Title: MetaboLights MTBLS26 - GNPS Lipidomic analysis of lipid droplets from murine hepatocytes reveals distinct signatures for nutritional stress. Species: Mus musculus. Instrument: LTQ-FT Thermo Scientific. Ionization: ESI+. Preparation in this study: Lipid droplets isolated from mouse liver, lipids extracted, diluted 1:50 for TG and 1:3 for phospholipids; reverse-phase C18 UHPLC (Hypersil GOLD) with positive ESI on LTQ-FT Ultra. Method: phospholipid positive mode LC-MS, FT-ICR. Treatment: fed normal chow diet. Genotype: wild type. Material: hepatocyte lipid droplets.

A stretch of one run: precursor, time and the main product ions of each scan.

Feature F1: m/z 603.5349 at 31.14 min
247.2190 0.138
265.2893 0.380
303.2422 0.025
321.2991 0.120
339.3215 0.143
440.9334 0.099
455.0229 0.035
458.9958 0.034
472.7738 0.303
473.9689 0.082
474.8554 0.174
486.7945 0.033
488.7725 1.000
489.9362 0.120
502.8374 0.038
503.7685 0.031
511.4553 0.040
514.7424 0.027
529.4688 0.086
534.9156 0.230
542.8331 0.057
544.8251 0.075
556.8402 0.129
557.7773 0.027
558.7750 0.060
584.6688 0.229
585.4326 0.050
591.9102 0.035

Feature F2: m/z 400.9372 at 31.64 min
199.0443 0.015
242.8919 0.596
247.0394 0.012
256.8799 1.000
332.8902 0.130
341.1337 0.013
352.9562 0.011
355.3461 0.045
365.2132 0.073
370.3859 0.028
372.2253 0.010
372.9961 0.033
382.4433 0.097
383.2956 0.059

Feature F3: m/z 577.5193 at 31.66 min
135.1075 0.108
137.1521 0.054
149.0992 0.115
151.1064 0.085
153.0485 0.051
163.2055 0.076
165.0924 0.095
177.1497 0.037
179.1820 0.024
191.1399 0.047
221.0821 0.123
239.1166 0.281
247.2037 0.263
265.1792 1.000
281.1462 0.029
285.2779 0.020
297.3103 0.026
313.2249 0.331
321.2820 0.145
323.1933 0.019
354.9705 0.069
503.4136 0.127
516.8176 0.038
517.9700 0.027
518.9237 0.037
530.8768 0.028
548.8286 0.020
559.6566 0.026

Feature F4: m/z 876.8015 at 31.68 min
313.2247 0.012
576.6658 0.017
577.4203 1.000
578.5452 0.021
579.6073 0.026
602.5389 0.040
603.5244 0.572
715.0452 0.010
808.7635 0.014
846.1742 0.019
859.1655 0.054
859.6664 0.240

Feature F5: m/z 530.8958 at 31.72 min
257.0692 0.194
318.0589 0.069
369.2642 0.134
372.9192 0.290
386.8243 1.000
400.8776 0.697
425.4088 0.019
427.8676 0.015
462.8954 0.137
470.8055 0.039
471.3182 0.016
484.9023 0.115
488.4920 0.023
496.6939 0.019
501.1310 0.027
512.2493 0.049
513.4103 0.022
521.3539 0.033
525.1719 0.037

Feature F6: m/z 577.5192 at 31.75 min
135.1042 0.097
137.0957 0.051
139.1554 0.028
149.1463 0.127
153.1001 0.017
163.1353 0.043
165.1117 0.094
173.1247 0.021
187.1753 0.032
205.0839 0.034
221.1356 0.134
238.9540 0.332
247.2126 0.271
265.1777 1.000
281.0476 0.021
295.1043 0.016
297.3544 0.024
303.1719 0.047
313.3436 0.300
321.3085 0.122
355.0625 0.058
415.1942 0.022
503.5247 0.180
508.8191 0.047
517.8903 0.082
530.9530 0.063
531.9175 0.018
559.5093 0.023

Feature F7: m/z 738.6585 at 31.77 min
437.3784 0.016
439.3004 0.783
463.2162 0.020
465.3582 1.000
493.5394 0.027
525.6777 0.012
577.3778 0.688
593.9335 0.034
653.5881 0.015
694.7341 0.018
721.0446 0.040
721.6884 0.139

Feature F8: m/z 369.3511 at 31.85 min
95.0253 0.180
108.9258 0.273
121.0795 0.239
133.0869 0.240
135.0368 0.704
147.0695 0.700
149.1539 0.428
161.1457 0.754
163.1006 0.193
175.1761 0.267
189.0487 0.560
203.0805 0.646
205.0790 0.290
215.1698 0.378
217.2098 0.153
219.2100 0.248
229.1279 0.384
233.1707 0.755
243.1178 1.000
247.1467 0.322
257.1279 0.591
259.2643 0.650
273.2671 0.344
281.0138 0.431
285.3091 0.166
287.2790 0.733
313.2876 0.213
327.1666 0.355

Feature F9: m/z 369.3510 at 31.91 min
95.0567 0.220
109.1164 0.187
123.0677 0.186
135.0287 0.655
147.0165 0.581
149.1457 0.398
161.0172 0.649
175.1213 0.247
179.2038 0.139
189.0411 0.458
203.1035 0.510
205.0798 0.231
215.0950 0.262
217.2223 0.223
219.2306 0.177
229.0853 0.402
233.1157 0.792
243.1057 1.000
245.2387 0.227
247.2470 0.177
257.1877 0.464
259.2393 0.434
273.2515 0.321
281.0780 0.379
285.2548 0.166
287.2070 0.479
313.2810 0.248
327.1198 0.316

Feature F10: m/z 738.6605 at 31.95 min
439.3199 0.678
464.4507 0.020
465.4294 1.000
467.3781 0.029
549.5625 0.026
577.4901 0.577
578.7630 0.010
610.5949 0.016
669.2223 0.015
672.1375 0.012
678.8559 0.013
720.7741 0.024
721.5291 0.156
734.5978 0.011

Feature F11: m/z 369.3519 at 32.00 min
95.0438 0.138
106.9108 0.123
109.0979 0.165
123.0921 0.130
134.9911 0.594
146.9879 0.538
149.1537 0.374
161.1253 0.765
163.0898 0.180
175.1953 0.310
189.1399 0.325
201.1384 0.143
203.1938 0.405
205.1777 0.141
215.1679 0.304
217.2679 0.117
219.2257 0.224
229.1963 0.233
233.1791 0.576
243.2499 1.000
257.1850 0.540
259.1555 0.686
273.2588 0.281
281.1034 0.188
287.2335 0.583
299.1768 0.117
327.0977 0.335
350.9615 0.201

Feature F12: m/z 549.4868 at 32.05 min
135.0000 0.035
149.0506 0.103
151.1638 0.163
163.1821 0.103
219.2385 0.151
237.2194 1.000
239.2700 0.722
265.2239 0.358
313.1572 0.950
336.1418 0.071
336.8182 0.030
350.6785 0.064
376.9091 0.029
386.9940 0.131
388.9658 0.076
401.0839 0.107
402.1818 0.028
450.9091 0.036
459.2727 0.028
475.5528 0.118
481.0483 0.069
502.9606 0.363
506.0000 0.041
525.9927 0.205
530.6799 0.070
531.3124 0.452
531.9951 0.182

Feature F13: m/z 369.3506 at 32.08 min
95.0703 0.155
109.0754 0.168
121.0742 0.254
123.0314 0.207
134.9711 0.530
147.1131 0.586
149.0839 0.457
161.0164 0.819
175.0339 0.449
179.1773 0.163
189.0726 0.536
201.1413 0.197
203.1181 0.568
215.1269 0.373
217.2658 0.248
219.2764 0.217
229.2220 0.406
233.2015 0.701
243.2236 1.000
247.2744 0.236
257.1506 0.697
259.1480 0.490
273.1438 0.400
281.0500 0.437
287.1976 0.682
313.2125 0.189
327.0875 0.397
327.9280 0.163

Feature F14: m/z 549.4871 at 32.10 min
135.0293 0.446
137.1423 0.095
179.0909 0.040
219.1903 0.155
237.2153 1.000
239.0961 0.296
247.1731 0.167
265.1569 0.483
285.1391 0.066
313.1842 0.869
321.3981 0.083
386.9151 0.106
391.0368 0.227
418.3164 0.064
450.7719 0.073
461.0518 0.093
467.9538 0.070
480.9760 0.211
482.5084 0.076
488.8048 0.193
502.7267 0.208
504.0241 0.387
507.2236 0.094
512.4980 0.095
513.7611 0.090
530.3636 0.038
531.1323 0.077
531.7018 0.353

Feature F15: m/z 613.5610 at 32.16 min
223.0909 0.030
282.1346 0.193
314.3311 0.331
339.3156 0.096
340.2863 0.147
355.1211 0.282
356.0909 0.450
357.0114 0.680
358.0264 1.000
373.8596 0.065
399.8615 0.172
446.5455 0.030
452.1831 0.154
466.8182 0.034
467.8182 0.032
527.6724 0.080
539.7273 0.036
544.8163 0.309
545.8867 0.338
554.0554 0.227
566.9102 0.418
568.0909 0.029
568.7795 0.083
578.5545 0.512
579.8182 0.031
594.7245 0.206
595.8828 0.697
596.5592 0.167

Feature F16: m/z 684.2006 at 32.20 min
207.0461 0.016
266.8957 0.049
281.2301 0.030
324.8659 0.017
341.0647 0.266
355.0479 0.190
358.3544 0.020
383.3720 0.060
384.3932 0.086
395.1444 0.013
409.3035 0.094
410.2944 0.106
411.2620 0.023
412.3860 0.020
428.9131 1.000
444.9034 0.020
489.1376 0.013
522.7833 0.012
550.6742 0.015
552.5848 0.019
578.5461 0.155
616.8137 0.018
639.0363 0.016
664.8612 0.011
666.5048 0.012
669.4507 0.020
673.2261 0.017
675.9568 0.011

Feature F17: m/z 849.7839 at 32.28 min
312.2727 0.025
313.3636 0.026
485.1361 0.055
549.4662 0.319
550.6360 1.000
551.5410 0.081
552.3967 0.222
575.5085 0.645
576.5538 0.848
577.4967 0.641
578.5851 0.830
604.6784 0.053
697.7724 0.051
704.1560 0.061
783.0533 0.065
788.7273 0.029
803.2728 0.025
803.8749 0.145
813.8182 0.030
831.3155 0.058
832.2981 0.238
832.9560 0.059

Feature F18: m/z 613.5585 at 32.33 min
298.3185 0.106
313.3308 0.328
314.3333 0.559
339.3319 0.248
340.2737 0.586
341.3965 0.105
355.1113 0.397
356.0465 0.572
357.1160 0.688
358.0610 1.000
373.0441 0.074
527.7260 0.161
544.9103 0.578
545.8991 0.146
552.8635 0.073
553.5455 0.066
566.6324 0.140
567.3229 0.128
567.9876 0.218
577.1448 0.098
578.6075 0.805
579.8583 0.093
583.8652 0.084
594.7273 0.049
596.2341 0.671
596.7690 0.107
604.3286 0.102
607.0952 0.211

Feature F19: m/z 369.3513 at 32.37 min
94.9989 0.204
107.0320 0.142
121.0276 0.151
135.0891 0.529
147.0724 0.535
149.0514 0.308
161.0675 0.769
175.1468 0.170
189.1553 0.548
203.1190 0.545
215.1639 0.406
217.2160 0.237
219.1316 0.143
229.2389 0.323
233.2488 0.636
243.1073 1.000
247.2026 0.199
257.0948 0.577
259.2250 0.559
273.1871 0.433
281.0876 0.333
285.2736 0.241
287.2798 0.469
299.1496 0.224
313.3682 0.146
327.0153 0.408
328.0510 0.139
351.0044 0.168

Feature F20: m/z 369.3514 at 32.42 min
95.0045 0.134
109.0748 0.205
121.1118 0.128
123.0859 0.152
135.0222 0.675
147.0287 0.533
149.0867 0.271
161.0145 0.521
175.1660 0.267
179.1208 0.185
189.1098 0.400
203.1045 0.419
205.1556 0.121
215.1403 0.270
217.2348 0.186
219.1540 0.119
229.1790 0.271
233.2455 0.523
243.1203 1.000
245.2134 0.134
247.2138 0.225
257.2490 0.342
259.2832 0.450
273.2365 0.356
280.9198 0.349
287.2238 0.458
313.3024 0.144
327.1246 0.438

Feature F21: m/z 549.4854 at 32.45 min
135.0870 0.123
149.0332 0.090
163.0851 0.103
211.1389 0.035
219.2466 0.328
237.1629 1.000
239.2355 0.192
247.0909 0.019
295.0909 0.018
313.2393 0.354
321.2727 0.020
335.9108 0.082
337.0000 0.017
366.8666 0.040
461.0473 0.052
480.7646 0.040
502.8167 0.053
516.5455 0.021
530.8645 0.037
531.4545 0.016
532.2125 0.086

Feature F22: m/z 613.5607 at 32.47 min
283.1384 0.105
313.3091 0.239
314.3255 0.515
339.3314 0.501
340.4122 1.000
355.0867 0.359
356.0936 0.917
357.0142 0.884
358.1783 0.817
381.8182 0.052
399.9472 0.104
422.0000 0.039
428.3636 0.039
480.4065 0.094
494.2727 0.057
505.7429 0.187
522.5949 0.091
544.4059 0.125
544.9605 0.125
546.0168 0.310
554.0488 0.094
567.9091 0.049
571.3149 0.115
578.5008 0.805
594.8221 0.392
596.1121 0.776

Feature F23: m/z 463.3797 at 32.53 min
116.9571 0.073
120.8678 0.050
127.1379 0.240
135.0406 0.047
147.0529 0.082
150.9570 0.063
157.0977 0.099
173.2260 0.088
175.1335 0.095
201.0709 0.202
245.2023 0.143
249.1412 0.053
263.2779 0.934
265.2249 0.051
299.0939 0.133
302.9676 0.229
312.9908 0.217
319.2647 1.000
326.8632 0.082
389.2633 0.238
395.0627 0.095
404.1201 0.141
416.8702 0.168
419.6791 0.058
427.2290 0.080
443.0471 0.048
445.0693 0.308
445.8812 0.226

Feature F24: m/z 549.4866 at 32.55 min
137.1196 0.314
149.1248 0.304
179.1670 0.178
211.1881 0.132
219.2314 0.595
237.1635 1.000
247.1818 0.035
263.2727 0.036
265.1840 0.352
313.2137 0.857
336.0171 0.198
336.9471 0.119
388.1411 0.077
398.7273 0.038
414.1818 0.041
460.8596 0.214
461.7742 0.099
467.4096 0.070
475.0909 0.041
480.8835 0.532
482.2727 0.044
489.9253 0.276
499.9455 0.093
502.9103 0.140
504.7493 0.110
523.5972 0.084
530.7273 0.038
531.5240 0.087

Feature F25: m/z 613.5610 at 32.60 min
269.1402 0.059
283.0909 0.029
307.0909 0.031
313.2525 0.592
314.2836 0.150
331.3214 0.086
339.3087 0.408
341.1818 0.042
355.1001 0.189
356.0655 0.326
356.9877 1.000
358.1031 0.820
359.1729 0.135
374.0000 0.033
400.0558 0.075
446.1818 0.045
454.1818 0.035
466.2259 0.100
543.7273 0.029
567.0424 0.164
567.7273 0.027
578.4680 0.632
595.3636 0.039
596.2122 0.953

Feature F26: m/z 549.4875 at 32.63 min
137.0783 0.177
167.0000 0.028
237.1067 0.848
238.9916 0.440
265.2287 0.178
267.0229 0.090
285.2100 0.288
313.2464 1.000
321.2727 0.028
334.7612 0.090
373.0493 0.062
375.0909 0.029
387.8182 0.039
461.1313 0.068
475.5070 0.067
480.8395 0.469
488.5455 0.035
489.7646 0.079
498.9091 0.036
502.8238 0.142
504.8182 0.031
505.7273 0.031
512.6913 0.075
530.8658 0.260
531.6492 0.234
540.1733 0.125

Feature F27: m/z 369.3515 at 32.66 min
95.0865 0.164
108.9789 0.218
123.0537 0.167
135.0323 0.632
146.9972 0.460
149.0842 0.323
161.0316 0.701
175.1827 0.254
189.0209 0.440
203.0739 0.521
205.1857 0.186
215.1669 0.354
217.1621 0.195
219.1750 0.195
229.2172 0.320
233.1917 0.571
243.2245 1.000
245.1729 0.150
247.1129 0.208
257.2371 0.457
259.1604 0.517
273.2420 0.367
281.0141 0.281
287.2998 0.553
313.2906 0.197
327.0572 0.299
327.9315 0.136
351.0760 0.148

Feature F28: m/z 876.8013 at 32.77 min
575.5454 0.036
576.6558 0.016
577.4025 1.000
578.5219 0.033
579.4698 0.028
602.4379 0.021
603.4377 0.542
796.0044 0.011
858.4830 0.016
859.4813 0.197

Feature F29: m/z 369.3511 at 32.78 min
94.9942 0.189
109.0798 0.247
121.0829 0.231
134.9593 0.750
146.9916 0.668
149.1036 0.597
161.0416 0.850
163.1510 0.197
175.1266 0.371
189.0276 0.620
203.0992 0.584
215.1609 0.568
219.2494 0.244
229.2610 0.348
233.1414 0.786
243.1078 1.000
245.2727 0.190
247.1987 0.239
257.2443 0.680
259.2494 0.784
273.2057 0.323
281.0377 0.443
285.2375 0.258
287.1995 0.618
299.2612 0.204
327.0818 0.438
328.0892 0.215
351.1288 0.182

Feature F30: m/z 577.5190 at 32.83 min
135.0052 0.089
137.0646 0.033
149.0779 0.111
151.0196 0.064
163.0310 0.073
165.1155 0.048
177.0676 0.017
191.1733 0.021
221.1746 0.108
239.1440 0.342
247.2847 0.264
257.2575 0.020
265.2213 1.000
281.1046 0.049
285.1853 0.018
303.1303 0.016
313.2596 0.270
321.3749 0.089
323.2927 0.019
339.3443 0.022
355.1257 0.047
414.9600 0.032
417.0396 0.016
488.8510 0.035
492.9452 0.016
508.7398 0.015
517.8934 0.021
531.6931 0.016

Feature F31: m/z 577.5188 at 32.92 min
135.0148 0.094
137.0674 0.041
138.9985 0.018
149.0661 0.089
151.1138 0.135
153.0485 0.018
163.1227 0.030
165.1968 0.058
177.1452 0.026
191.2120 0.038
221.1297 0.107
237.1696 0.024
239.1607 0.256
247.2966 0.300
257.2172 0.028
265.1672 1.000
281.0301 0.028
303.3464 0.031
313.3228 0.270
321.3327 0.133
355.2139 0.072
415.0414 0.039
416.8052 0.018
489.0818 0.024
503.4900 0.074
509.9026 0.016
521.5858 0.026
558.8542 0.016

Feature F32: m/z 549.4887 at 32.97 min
149.0470 0.097
173.1818 0.033
177.1304 0.083
211.1353 0.115
219.2800 0.237
233.2727 0.037
237.2721 1.000
239.0229 0.155
265.3151 0.232
275.3246 0.073
293.3159 0.081
312.0000 0.033
321.2727 0.035
339.4174 0.098
371.0000 0.041
461.3636 0.040
466.9515 0.068
475.4546 0.031
481.9373 0.325
502.9002 0.124
503.5560 0.180
531.1335 0.459
532.0415 0.116

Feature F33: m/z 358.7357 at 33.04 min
96.1303 0.078
194.8597 0.065
235.1333 0.066
261.2281 0.078
266.3034 0.321
268.0535 0.102
269.1557 0.148
270.0317 0.429
270.9372 0.252
274.0461 0.067
275.0851 0.179
284.0000 0.030
291.1375 0.063
298.2227 0.199
299.0302 0.347
312.0742 0.218
312.9609 0.096
316.0562 0.085
317.0780 0.225
323.1818 0.041
338.7817 0.086
340.2369 0.636
341.1001 1.000
342.1376 0.093

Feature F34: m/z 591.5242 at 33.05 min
183.0833 0.195
243.2727 0.054
253.1379 0.129
279.0815 0.428
297.3246 0.157
313.3788 1.000
341.3114 0.103
423.2298 0.109
440.1299 0.119
444.9460 0.155
456.0000 0.059
457.5020 0.101
522.8920 0.282
525.6866 0.156
530.5005 0.142
532.2457 0.273
546.6364 0.052
555.5399 0.208
572.9645 0.730
573.4930 0.239

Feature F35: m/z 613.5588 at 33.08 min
221.0405 0.092
267.1202 0.141
269.0977 0.196
281.2204 0.112
282.9891 0.129
313.1931 0.771
314.1935 0.176
339.3870 0.598
340.4015 1.000
354.9486 0.092
356.0846 0.720
357.0964 0.791
358.1118 0.993
374.1386 0.068
438.0497 0.080
454.4676 0.129
480.0990 0.214
501.5031 0.071
543.5455 0.033
544.9301 0.331
545.8105 0.121
552.8182 0.036
567.0399 0.198
567.8718 0.077
578.5297 0.767
594.8050 0.152
595.6507 0.284
596.3820 0.914

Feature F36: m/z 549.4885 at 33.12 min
135.1804 0.335
149.1836 0.116
163.1786 0.125
193.0909 0.028
202.9091 0.041
211.1046 0.198
215.1027 0.160
219.1818 0.446
237.2620 1.000
239.0789 0.133
265.2595 0.216
284.9091 0.039
293.2259 0.143
313.2683 0.525
313.7738 0.070
386.3636 0.028
402.9558 0.093
423.2377 0.074
475.0000 0.049
480.8339 0.151
488.2727 0.030
493.5455 0.027
530.7876 0.097
531.4896 0.165
532.0839 0.126

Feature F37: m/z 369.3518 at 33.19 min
109.0574 0.236
121.1097 0.164
133.0609 0.197
134.9985 0.780
146.9895 0.777
149.1087 0.479
161.1149 0.906
175.1866 0.516
189.0210 0.591
203.1020 0.698
205.1844 0.251
215.2113 0.563
217.2567 0.312
219.1880 0.170
229.1181 0.365
233.1340 0.754
243.1191 1.000
245.0908 0.174
247.2305 0.264
257.1335 0.675
259.2739 0.538
273.3257 0.418
281.1148 0.479
285.1864 0.234
287.1985 0.731
327.0189 0.377
327.9321 0.288
351.0395 0.257

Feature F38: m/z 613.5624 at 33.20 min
222.1320 0.119
223.8624 0.060
269.0465 0.080
281.7273 0.035
313.3339 0.497
314.2502 0.696
339.2745 0.194
340.3593 0.235
355.0830 0.564
356.0628 0.309
357.1390 0.587
358.0417 0.700
373.0000 0.041
416.1322 0.076
463.7690 0.055
464.9578 0.076
477.1321 0.063
494.4967 0.057
531.3238 0.091
544.9149 0.243
552.0000 0.036
566.8772 0.180
578.5333 0.698
579.9055 0.095
591.1818 0.036
595.0438 0.076
596.2762 1.000
605.1317 0.087

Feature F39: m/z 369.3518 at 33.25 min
95.0913 0.180
108.9968 0.151
123.0844 0.129
135.0130 0.667
147.0186 0.601
149.1081 0.377
161.0601 0.641
163.1213 0.157
175.1304 0.274
189.2018 0.427
203.0772 0.419
215.2049 0.221
217.1650 0.298
219.2423 0.182
229.2104 0.372
233.1904 0.700
243.1886 1.000
247.2028 0.299
257.1883 0.489
259.2552 0.311
271.2536 0.142
273.1291 0.280
281.0674 0.356
285.1787 0.183
287.2094 0.495
313.3903 0.189
327.1032 0.441
328.0063 0.249

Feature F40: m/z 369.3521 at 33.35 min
109.1264 0.204
121.0534 0.203
123.0861 0.279
135.1293 0.613
146.9719 0.578
149.1292 0.473
161.0446 0.963
163.0958 0.237
175.1552 0.405
189.0618 0.553
203.1395 0.545
215.1335 0.379
217.1464 0.322
219.1361 0.329
229.2500 0.249
233.2149 0.801
243.1734 1.000
245.2781 0.348
247.1736 0.352
257.2473 0.539
259.1064 0.670
273.3213 0.492
281.0417 0.500
285.3188 0.191
287.2640 0.561
313.3521 0.356
327.0391 0.470
328.0288 0.384

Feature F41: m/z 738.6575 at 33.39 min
439.3152 0.664
441.4474 0.018
464.4166 0.054
465.3246 1.000
467.3025 0.051
493.3184 0.010
521.5370 0.016
576.7707 0.014
577.4444 0.509
605.4921 0.012
670.8645 0.012
703.6470 0.023
721.4669 0.112

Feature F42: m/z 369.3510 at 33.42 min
95.0338 0.214
134.9996 0.693
147.0014 0.717
149.1527 0.272
161.0131 0.707
163.0429 0.231
175.0928 0.394
189.0702 0.542
203.1606 0.521
205.2137 0.214
215.1136 0.413
217.1964 0.338
219.2530 0.169
229.1280 0.394
233.1574 0.742
243.1217 1.000
245.2636 0.206
247.3088 0.180
257.1787 0.538
259.1548 0.384
271.2758 0.172
273.2266 0.357
281.0647 0.464
285.2645 0.168
287.2925 0.646
327.1336 0.528
328.0955 0.281
351.0602 0.203

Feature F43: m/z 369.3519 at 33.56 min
94.9956 0.243
133.0759 0.207
135.0492 0.735
147.0771 0.722
149.0882 0.608
161.1517 0.704
175.0632 0.540
179.1557 0.193
189.1866 0.667
203.2049 0.567
215.1928 0.484
217.1380 0.221
219.2127 0.231
229.2412 0.364
233.1037 0.747
243.1201 1.000
247.1968 0.288
257.2612 0.490
259.2674 0.571
271.2612 0.212
273.3179 0.423
281.0350 0.605
285.1777 0.224
287.3119 0.642
313.3455 0.218
327.1604 0.431
327.9590 0.606
351.2718 0.206

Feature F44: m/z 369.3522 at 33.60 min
95.0428 0.162
109.0431 0.193
121.0777 0.158
135.0916 0.629
147.0115 0.488
149.0373 0.379
161.0378 0.676
165.1310 0.171
175.1201 0.249
189.1413 0.382
203.1569 0.525
205.1761 0.199
215.1552 0.370
217.2217 0.259
219.1763 0.174
229.1909 0.294
233.1077 0.726
243.2191 1.000
245.2124 0.291
257.2095 0.477
259.2668 0.510
273.2996 0.324
280.9527 0.292
285.2439 0.208
287.2884 0.620
313.2694 0.196
327.1058 0.352
328.0329 0.263

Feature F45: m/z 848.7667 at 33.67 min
549.4228 0.593
551.4828 0.231
574.8638 0.028
575.5549 1.000
577.4492 0.944
603.8182 0.010
719.3128 0.024
720.9091 0.016
728.7273 0.010
831.4373 0.191

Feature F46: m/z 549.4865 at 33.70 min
136.9551 0.083
149.0940 0.216
210.9499 0.132
219.2270 0.093
237.2483 1.000
239.1271 0.446
265.2877 0.318
267.0909 0.033
293.0000 0.038
313.3557 0.584
384.8182 0.033
392.9091 0.045
459.0866 0.115
464.9119 0.145
477.7711 0.102
480.5813 0.094
502.7501 0.183
530.9266 0.264
531.4545 0.032
531.9669 0.085

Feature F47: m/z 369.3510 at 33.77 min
109.0583 0.203
121.1051 0.195
135.0776 0.563
147.0293 0.686
149.0729 0.275
161.1179 0.550
174.9968 0.251
179.1892 0.155
189.0404 0.464
201.0660 0.154
203.1886 0.542
205.1866 0.161
215.0200 0.360
217.1447 0.327
219.1405 0.157
229.1826 0.312
233.1191 0.626
243.1099 1.000
247.2140 0.213
257.1990 0.395
259.1979 0.366
273.3071 0.306
281.0050 0.313
285.2402 0.153
287.1740 0.506
313.3227 0.192
327.1218 0.392
328.0015 0.343

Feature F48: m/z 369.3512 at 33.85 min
107.0827 0.147
109.0723 0.224
135.0033 0.801
147.0907 0.702
149.1049 0.424
161.1527 0.841
163.1187 0.186
175.1345 0.311
189.0697 0.605
203.2202 0.679
215.1370 0.477
217.2405 0.164
219.1327 0.170
229.2227 0.331
233.0770 0.619
243.1762 1.000
247.2022 0.230
257.2401 0.346
259.2542 0.508
271.2889 0.182
273.2850 0.392
281.0356 0.422
285.3011 0.210
287.1896 0.490
313.2516 0.179
327.0521 0.507
327.9182 0.511
351.2716 0.207

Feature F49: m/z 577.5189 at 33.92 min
135.1151 0.112
136.9647 0.030
139.1843 0.014
151.0629 0.053
153.1056 0.043
163.1752 0.027
165.1479 0.055
177.2106 0.018
191.1660 0.042
205.2472 0.031
221.0901 0.095
223.1140 0.020
236.9923 0.013
239.1201 0.193
247.1670 0.164
265.1581 1.000
281.0815 0.027
285.2214 0.021
295.2302 0.025
297.3677 0.039
313.1723 0.256
321.2429 0.123
355.0738 0.063
503.5635 0.146
521.4897 0.019
559.4628 0.023
559.9808 0.032
562.4127 0.014

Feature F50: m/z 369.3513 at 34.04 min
95.0273 0.224
109.1012 0.152
123.0534 0.167
135.0089 0.625
147.0128 0.685
148.9987 0.356
161.0466 0.632
175.1281 0.355
179.0756 0.198
189.1696 0.539
201.1592 0.138
203.2081 0.524
205.2275 0.180
215.2593 0.262
217.1922 0.245
219.1955 0.162
229.1636 0.316
233.1522 0.625
243.1193 1.000
247.2944 0.178
257.1726 0.476
259.2433 0.404
273.2892 0.259
281.0952 0.431
287.1558 0.563
327.1789 0.538
328.0007 0.229
351.1948 0.141

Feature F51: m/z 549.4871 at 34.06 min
135.0060 0.388
137.0843 0.110
148.9079 0.096
162.9091 0.030
219.2054 0.211
237.2624 1.000
238.2394 0.088
239.1316 0.178
265.2990 0.253
293.1908 0.109
303.2368 0.057
313.2121 0.520
388.9525 0.053
390.0111 0.235
403.0459 0.057
462.0909 0.031
474.9091 0.026
480.5588 0.228
481.8059 0.110
503.9091 0.024
505.0000 0.028
531.2262 0.453
532.0780 0.130
